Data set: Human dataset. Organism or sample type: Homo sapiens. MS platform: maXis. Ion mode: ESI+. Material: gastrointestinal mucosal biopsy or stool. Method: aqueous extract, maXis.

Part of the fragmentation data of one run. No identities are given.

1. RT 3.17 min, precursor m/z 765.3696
Major (above 10% of base peak) at m/z 110.070,157.096,175.118,181.108,209.102,238.129,249.134,266.123,337.160,337.197,338.198,365.192,366.193,408.232,436.229,488.275,594.298,622.288,651.806,652.309,715.836,765.367.

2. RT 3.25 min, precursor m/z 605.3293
Major (above 10% of base peak) at m/z 110.070,129.102,138.131,148.057,155.119,156.075,171.111,183.148,187.107,189.082,199.068,209.099,211.145,217.080,226.155,227.112,231.098,268.175,284.156,356.185,371.194,426.983.

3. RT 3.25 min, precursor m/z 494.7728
Major (above 10% of base peak) at m/z 110.070,120.081,127.086,129.101,130.084,152.055,154.051,171.111,173.128,175.119,185.131,201.120,209.140,216.094,223.104,242.148,253.121,258.144,260.137,297.158,304.145,337.179.

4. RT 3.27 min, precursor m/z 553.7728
Major (above 10% of base peak) at m/z 102.054,110.073,129.100,130.084,136.071,147.112,169.061,171.075,199.068,201.082,201.122,219.077,227.064,230.149,243.093,244.135,245.077,358.129,388.289,489.336,497.254,553.774.

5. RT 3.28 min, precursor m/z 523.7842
Major (above 10% of base peak) at m/z 104.052,112.085,115.083,120.081,129.102,136.075,143.116,148.058,155.082,159.089,167.078,173.091,175.118,185.049,201.089,225.119,226.117,226.158,240.137,244.164,258.142,265.114.

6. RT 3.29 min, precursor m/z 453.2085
Major (above 10% of base peak) at m/z 110.070,112.088,114.075,120.080,127.086,129.101,130.085,130.100,136.071,143.115,155.081,167.087,175.075,175.117,187.107,195.108,213.088,213.121,227.115,231.125,451.217,453.208.

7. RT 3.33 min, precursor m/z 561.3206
Major (above 10% of base peak) at m/z 110.072,129.102,131.080,136.074,145.096,159.075,173.090,173.125,183.111,185.091,201.123,203.134,226.150,231.098,254.149,258.144,304.186,313.149,314.169,341.178,359.193,412.216.

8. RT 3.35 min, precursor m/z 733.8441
Major (above 10% of base peak) at m/z 227.065,245.077,288.117,316.111,317.118,349.208,387.150,388.153,462.288,486.218.
Minor (below 10%) at m/z 110.072,129.101,130.087,143.117,147.114,159.074,215.141,248.162,286.099,304.115,487.217,502.183.

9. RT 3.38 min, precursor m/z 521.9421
Major (above 10% of base peak) at m/z 110.070,120.080,129.101,136.074,137.077,147.111,167.114,169.131,172.107,181.094,186.124,195.111,249.124,257.161,258.141,268.146,271.139,275.170,315.167,325.189,501.270,509.266.

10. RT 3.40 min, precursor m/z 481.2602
Major (above 10% of base peak) at m/z 110.071,171.148,481.260.
Minor (below 10%) at m/z 120.080,129.101,155.091,156.075,157.097,158.092,169.057,171.112,181.106,186.087,199.142,200.138,209.102,228.132,248.147,257.125,266.159,319.139,337.196.

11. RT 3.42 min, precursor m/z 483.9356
Major (above 10% of base peak) at m/z 110.071,129.101,156.075,171.147,186.085,209.102,266.161,481.260,482.264.
Minor (below 10%) at m/z 111.075,120.080,141.065,143.117,155.090,157.096,181.108,199.143,228.133,257.124,319.138,337.194,447.231.

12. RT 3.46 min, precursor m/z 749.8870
Major (above 10% of base peak) at m/z 129.102,147.112,201.087,213.086,215.138,226.117,240.135,244.128,344.126,373.176,516.212,544.204,735.351.
Minor (below 10%) at m/z 101.074,203.098,209.088,219.079,230.115,245.132,355.157,545.198,749.893.
